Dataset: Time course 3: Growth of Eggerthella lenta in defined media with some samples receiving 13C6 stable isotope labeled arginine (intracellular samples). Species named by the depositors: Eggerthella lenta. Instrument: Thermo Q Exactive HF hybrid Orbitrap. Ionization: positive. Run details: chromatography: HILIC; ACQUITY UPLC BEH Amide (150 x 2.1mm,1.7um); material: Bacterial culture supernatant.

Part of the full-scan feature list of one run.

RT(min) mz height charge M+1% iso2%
4.66 431.8240 6.9e4 - - -
4.66 196.1176 6.5e4 - - -
4.66 74.0846 6.4e4 - - -
4.66 141.1024 5.2e4 - - -
4.66 109.0225 4.3e4 - - -
4.67 198.1768 2.6e5 - - -
4.67 274.2742 2.3e5 - - -
4.67 96.9610 1.6e5 - - -
4.67 141.9484 9.6e4 - - -
4.67 197.1681 8.7e4 - - -
4.67 97.0761 7.9e4 - - -
4.67 313.1434 5.5e4 - - -
4.67 144.9886 4.7e4 - - -
4.67 290.2689 4.2e4 - - -
4.67 71.9722 4.0e4 - - -
4.67 74.1008 3.8e4 - - -
4.67 214.1119 2.2e5 - - -
4.67 314.0144 4.7e4 - - -
4.67 98.9658 3.8e4 - - -
4.67 165.1137 3.7e4 - - -
4.67 117.9597 2.8e4 - - -
4.68 114.9671 8.5e4 - - -
4.68 140.9667 7.0e4 - - -
4.68 331.9170 6.7e4 - - -
4.68 214.1305 5.4e4 - - -
4.68 146.9838 4.0e4 - - -
4.68 110.0602 3.8e4 - - -
4.69 214.0476 4.4e4 - - -
4.69 139.9667 4.3e4 - - -
4.69 215.1505 3.7e4 - - -
4.69 144.1133 3.0e4 - - -
4.70 115.9642 6.7e4 - - -
4.71 183.9849 1.4e5 - - -
4.71 93.0739 7.0e4 - - -
4.71 97.9324 4.2e4 - - -
4.71 336.3114 3.8e4 - - -
4.72 182.9944 2.4e5 - - -
4.73 182.1905 2.2e5 - - -
4.73 214.9721 1.7e5 - - -
4.73 213.2127 1.6e5 - - -
4.73 244.8670 8.4e4 - - -
4.73 196.2214 7.0e4 - - -
4.73 234.1152 5.9e4 - - -
4.73 316.7971 5.7e4 - - -
4.73 141.4845 4.6e4 - - -
4.73 133.9600 4.2e4 - - -
4.73 214.2106 3.7e4 - - -
4.73 193.1426 3.3e4 - - -
4.74 182.9760 2.1e5 - - -
4.74 60.0574 7.9e4 - - -
4.74 182.9394 7.2e4 - - -
4.74 214.1277 6.4e4 - - -
4.74 201.8654 3.2e4 - - -
4.74 153.1389 2.8e4 - - -
4.75 198.1768 2.8e5 - - -
4.75 318.7924 2.1e5 - - -
4.75 214.0670 2.1e5 - - -
4.75 246.2428 9.6e4 - - -
4.75 99.0137 8.6e4 - - -
4.75 322.2857 8.4e4 - - -
4.75 196.1872 6.0e4 - - -
4.75 400.8218 4.5e4 - - -
4.75 195.9936 3.7e4 - - -
4.75 99.9691 3.6e4 - - -
4.75 215.0354 3.5e4 - - -
4.75 89.0711 3.1e4 - - -
4.75 98.9370 3.1e4 - - -
4.75 117.1104 2.9e4 - - -
4.75 221.9943 2.7e4 - - -
4.76 327.9184 1.3e5 - - -
4.76 215.1050 1.2e5 - - -
4.76 184.9896 1.1e5 - - -
4.76 183.0323 7.2e4 - - -
4.76 275.2776 4.2e4 - - -
4.76 159.1495 3.9e4 - - -
4.76 394.3526 3.8e4 - - -
4.76 438.3793 3.5e4 - - -
4.76 437.7966 3.0e4 - - -
4.77 182.9762 2.2e5 - - -
4.77 84.0445 5.0e4 - - -
4.77 218.0911 4.6e4 - - -
4.78 117.0851 1.7e5 - - -
4.78 187.9848 4.9e4 - - -
4.78 318.9080 4.5e4 - - -
4.79 214.1499 2.2e5 - - -
4.79 157.1701 1.1e5 - - -
4.79 99.0136 7.7e4 - - -
4.79 70.9419 6.4e4 - - -
4.79 141.9911 6.3e4 - - -
4.79 196.1442 3.9e4 - - -
4.79 355.9334 3.2e4 - - -
4.79 394.7940 3.1e4 - - -
4.79 82.2277 2.9e4 - - -
4.79 88.0216 2.9e4 - - -
4.79 214.1229 1.0e5 - - -
4.79 214.0529 6.6e4 - - -
4.79 159.0267 4.6e4 - - -
4.79 314.0143 3.8e4 - - -
4.81 137.0459 1.8e5 - - -
4.81 464.7229 9.6e4 - - -
4.81 214.1446 2.4e5 - - -
4.81 60.0810 5.8e4 - - -
4.81 165.1137 5.2e4 - - -
4.81 356.0438 2.7e4 - - -
4.82 142.9913 1.9e5 - - -
4.82 432.8227 6.4e4 - - -
4.82 112.9669 5.1e4 - - -
4.82 139.9667 4.0e4 - - -
4.82 156.1497 3.9e4 - - -
4.82 141.9433 3.1e4 - - -
4.82 183.0066 2.7e4 - - -
4.83 214.1497 2.4e5 - - -
4.83 182.9944 2.0e5 - - -
4.83 116.1434 1.4e5 - - -
4.83 60.0576 8.3e4 - - -
4.83 217.0979 6.6e4 - - -
4.83 357.8237 6.3e4 - - -
4.83 309.8953 5.5e4 - - -
4.83 214.2044 5.0e4 - - -
4.83 146.9839 4.5e4 - - -
4.83 272.9027 3.3e4 - - -
4.83 97.9325 3.3e4 - - -
4.83 392.2467 3.0e4 - - -
4.84 144.9887 3.5e4 - - -
4.85 197.1675 1.0e5 - - -
4.85 110.5219 9.0e4 - - -
4.85 213.2075 8.4e4 - - -
4.85 366.7981 7.3e4 - - -
4.85 196.2186 5.9e4 - - -
4.85 226.0126 5.7e4 - - -
4.85 241.2281 5.0e4 - - -
4.85 182.1654 4.7e4 - - -
4.85 143.1543 4.4e4 - - -
4.85 137.9985 4.3e4 - - -
4.85 167.0896 4.3e4 - - -
4.85 184.1814 4.1e4 - - -
4.85 363.7894 4.0e4 - - -
4.85 176.1438 3.9e4 - - -
4.85 154.1228 3.6e4 - - -
4.85 221.9937 3.3e4 - - -
4.85 153.1388 3.1e4 - - -
4.85 460.2696 3.1e4 - - -
4.85 144.9625 3.0e4 - - -
4.86 218.2119 2.0e5 - - -
4.86 196.1560 1.0e5 - - -
4.86 360.8208 3.7e4 - - -
4.86 193.1055 3.7e4 - - -
4.86 80.0496 3.5e4 - - -
4.86 117.9596 2.7e4 - - -
4.87 141.9534 2.4e5 - - -
4.88 218.0912 5.0e4 - - -
4.88 371.3273 4.0e4 - - -
4.88 112.0180 3.3e4 - - -
4.89 96.9720 2.2e5 - - -
4.89 136.0217 5.7e4 - - -
4.89 159.1494 4.7e4 - - -
4.89 115.0948 4.0e4 - - -
4.90 141.9523 2.3e5 - - -
4.90 99.0137 1.2e5 - - -
4.90 141.9676 1.1e5 - - -
4.90 125.0904 7.4e4 - - -
4.90 77.9989 7.1e4 - - -
4.90 99.0917 6.9e4 - - -
4.90 115.9794 6.7e4 - - -
4.90 208.1699 5.3e4 - - -
4.90 622.7848 4.4e4 - - -
4.90 140.1266 3.8e4 - - -
4.90 119.9753 3.4e4 - - -
4.90 117.1104 3.4e4 - - -
4.90 104.1071 2.6e4 - - -
4.91 141.9278 8.4e4 - - -
4.91 60.0576 8.2e4 - - -
4.91 614.1807 6.2e4 - - -
4.91 154.1339 5.1e4 - - -
4.91 200.0744 5.0e4 - - -
4.91 168.9197 4.9e4 - - -
4.91 144.1133 4.4e4 - - -
4.91 227.2196 4.4e4 - - -
4.91 135.1018 4.2e4 - - -
4.91 142.4347 4.0e4 - - -
4.91 69.0449 3.8e4 - - -
4.91 196.9431 3.7e4 - - -
4.91 146.0967 3.4e4 - - -
4.91 183.6817 3.4e4 - - -
4.91 200.1848 3.3e4 - - -
4.91 144.0810 3.1e4 - - -
4.91 109.5217 3.0e4 - - -
4.91 141.4837 2.8e4 - - -
4.92 214.0327 2.9e5 - - -
4.92 313.9290 5.5e4 - - -
4.92 336.8029 4.8e4 - - -
4.92 87.0934 4.7e4 - - -
4.92 110.0602 4.4e4 - - -
4.92 71.9722 3.9e4 - - -
4.92 462.1466 2.7e4 - - -
4.93 214.0670 1.9e5 - - -
4.93 140.9667 6.7e4 - - -
4.93 94.0652 4.8e4 - - -
4.93 542.7000 4.7e4 - - -
4.93 631.7918 4.4e4 - - -
